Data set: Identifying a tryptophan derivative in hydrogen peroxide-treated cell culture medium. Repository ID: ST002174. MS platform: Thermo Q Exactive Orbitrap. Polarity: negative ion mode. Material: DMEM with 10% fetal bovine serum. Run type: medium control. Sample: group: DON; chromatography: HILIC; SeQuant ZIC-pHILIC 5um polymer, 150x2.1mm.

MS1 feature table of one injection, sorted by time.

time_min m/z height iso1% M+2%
0.10 165.018 3.9e4 - -
0.13 96.969 2.5e5 - -
0.13 122.024 2.5e5 - -
0.13 180.989 2.1e5 - -
0.13 124.039 2.1e5 - -
0.13 72.008 2.1e5 - -
0.13 127.050 2.0e5 - -
0.13 131.083 2.0e5 - -
0.13 102.063 2.0e5 - -
0.13 89.036 1.9e5 - -
0.13 213.149 1.6e5 - -
0.13 229.025 1.6e5 - -
0.13 211.133 1.5e5 - -
0.13 146.024 1.5e5 - -
0.13 120.069 1.5e5 - -
0.13 142.050 1.4e5 - -
0.13 144.066 1.4e5 - -
0.13 213.186 1.4e5 - -
0.13 136.039 1.3e5 - -
0.13 118.050 1.3e5 - -
0.13 183.102 1.2e5 - -
0.13 241.217 1.1e5 - -
0.13 92.046 9.6e4 - -
0.13 119.072 9.5e4 - -
0.13 126.055 9.3e4 - -
0.13 201.113 9.1e4 - -
0.13 253.217 8.9e4 - -
0.13 158.081 8.7e4 - -
0.13 98.966 8.5e4 - -
0.13 169.123 8.4e4 - -
0.13 150.055 8.3e4 - -
0.13 151.039 7.8e4 - -
0.13 156.066 7.8e4 - -
0.13 174.098 7.2e4 - -
0.13 150.001 7.1e4 - -
0.13 128.071 6.9e4 - -
0.13 140.034 6.8e4 - -
0.13 227.165 6.3e4 - -
0.13 269.212 6.1e4 - -
0.13 169.061 6.1e4 - -
0.13 239.128 5.9e4 - -
0.13 227.128 5.9e4 - -
0.13 297.244 5.8e4 - -
0.13 213.113 5.3e4 - -
0.13 141.018 5.2e4 - -
0.13 152.071 5.0e4 - -
0.13 109.028 4.9e4 - -
0.13 191.107 4.9e4 - -
0.13 154.050 4.8e4 - -
0.13 167.070 4.6e4 - -
0.13 152.034 4.6e4 - -
0.13 186.157 4.1e4 - -
0.13 122.060 3.9e4 - -
0.13 170.081 3.9e4 - -
0.13 155.082 3.7e4 - -
0.13 119.034 3.5e4 - -
0.13 293.176 3.4e4 - -
0.13 269.249 3.3e4 - -
0.13 123.044 2.6e4 - -
0.15 114.055 1.7e5 - -
0.15 93.017 1.5e5 - -
0.15 146.965 1.4e5 - -
0.15 165.040 1.4e5 - -
0.15 162.019 1.2e5 - -
0.15 169.097 1.1e5 - -
0.15 80.011 8.2e4 - -
0.15 171.019 7.4e4 - -
0.15 233.154 6.9e4 - -
0.15 83.013 5.6e4 - -
0.15 239.059 5.0e4 - -
0.15 183.138 4.1e4 - -
0.15 135.944 4.0e4 - -
0.15 133.086 2.7e4 - -
0.17 93.033 1.6e5 - -
0.17 194.905 5.1e4 - -
0.17 235.953 3.3e4 - -
0.21 116.927 2.0e5 - -
0.21 91.005 3.4e4 - -
0.26 93.018 8.4e4 - -
0.28 141.923 3.5e4 - -
0.31 172.957 2.2e5 - -
0.31 162.959 1.5e5 - -
0.31 228.931 7.0e4 - -
0.33 235.170 4.6e4 - -
0.33 94.963 3.2e4 - -
0.33 134.972 2.7e4 - -
0.33 272.019 2.4e4 - -
0.44 132.029 5.2e4 - -
0.47 107.055 9.1e4 - -
0.47 83.038 4.3e4 - -
0.47 94.992 3.7e4 - -
0.54 138.030 1.3e5 - -
0.54 156.040 3.8e4 - -
0.54 96.027 2.4e4 - -
0.57 98.035 2.1e5 - -
0.57 134.059 1.7e5 - -
0.57 107.016 1.1e5 - -
0.57 80.024 1.1e5 - -
0.57 93.028 6.8e4 - -
0.57 153.041 6.7e4 - -
0.57 124.059 6.1e4 - -
0.57 222.063 3.4e4 - -
0.59 147.030 1.3e5 - -
0.59 139.061 1.0e5 - -
0.59 177.041 8.0e4 - -
0.59 121.027 5.0e4 - -
0.59 189.041 4.0e4 - -
0.59 112.014 3.7e4 - -
0.59 163.098 2.9e4 - -
0.59 120.032 2.7e4 - -
0.61 151.062 2.3e5 - -
0.61 230.104 1.8e5 - -
0.61 123.066 1.6e5 - -
0.61 200.057 1.5e5 - -
0.61 150.030 1.4e5 - -
0.61 109.051 1.2e5 - -
0.61 257.115 1.1e5 - -
0.61 94.004 1.0e5 - -
0.61 137.071 9.0e4 - -
0.61 226.073 8.7e4 - -
0.61 215.068 8.5e4 - -
0.61 220.084 7.5e4 - -
0.61 120.043 6.6e4 - -
0.61 126.030 6.4e4 - -
0.61 296.127 5.3e4 - -
0.61 123.038 5.1e4 - -
0.61 135.019 4.7e4 - -
0.61 244.084 4.3e4 - -
0.61 201.097 4.2e4 - -
0.61 183.052 4.0e4 - -
0.61 244.095 3.1e4 - -
0.61 194.093 2.9e4 - -
0.61 268.132 2.7e4 - -
0.61 166.072 2.7e4 - -
0.61 245.079 2.4e4 - -
0.64 199.073 2.1e5 - -
0.64 158.071 1.9e5 - -
0.64 239.105 1.7e5 - -
0.64 143.035 1.5e5 - -
0.64 139.050 1.3e5 - -
0.64 146.046 1.2e5 - -
0.64 122.071 1.2e5 - -
0.64 167.057 1.2e5 - -
0.64 223.073 1.2e5 - -
0.64 191.057 1.1e5 - -
0.64 115.050 9.7e4 - -
0.64 95.060 9.4e4 - -
0.64 154.061 8.9e4 - -
0.64 199.062 8.8e4 - -
0.64 123.019 8.3e4 - -
0.64 131.043 8.0e4 - -
0.64 141.066 7.8e4 - -
0.64 238.084 7.5e4 - -
0.64 179.093 7.4e4 - -
0.64 199.081 7.0e4 - -
0.64 234.099 6.2e4 - -
0.64 148.087 6.0e4 - -
0.64 267.100 5.8e4 - -
0.64 163.070 5.8e4 - -
0.64 195.067 5.8e4 - -
0.64 228.100 5.6e4 - -
0.64 271.131 4.2e4 - -
0.64 136.014 3.8e4 - -
0.64 205.092 3.5e4 - -
0.64 188.065 3.2e4 - -
0.64 156.031 3.1e4 - -
0.64 224.069 2.9e4 - -
0.64 283.131 2.6e4 - -
0.64 271.095 2.6e4 - -
0.64 285.111 2.5e4 - -
0.66 146.035 2.5e5 - -
0.66 152.046 1.9e5 - -
0.66 137.046 1.9e5 - -
0.66 166.061 1.7e5 - -
0.66 201.089 1.7e5 - -
0.66 94.040 1.5e5 - -
0.66 193.072 1.5e5 - -
0.66 218.104 1.4e5 - -
0.66 119.035 1.4e5 - -
0.66 178.073 1.2e5 - -
0.66 164.046 1.2e5 - -
0.66 217.084 1.1e5 - -
0.66 180.077 1.1e5 - -
0.66 187.098 9.8e4 - -
0.66 125.071 8.6e4 - -
0.66 181.072 8.3e4 - -
0.66 240.089 7.8e4 - -
0.66 174.041 7.7e4 - -
0.66 213.078 6.6e4 - -
0.66 153.077 6.4e4 - -
0.66 83.038 5.9e4 - -
0.66 259.095 5.7e4 - -
0.66 176.046 5.7e4 - -
0.66 96.044 5.6e4 - -
0.66 132.030 4.3e4 - -
0.66 132.083 3.8e4 - -
0.66 204.052 3.8e4 - -
0.66 145.083 3.5e4 - -
0.66 219.099 3.5e4 - -
0.66 215.076 3.3e4 - -
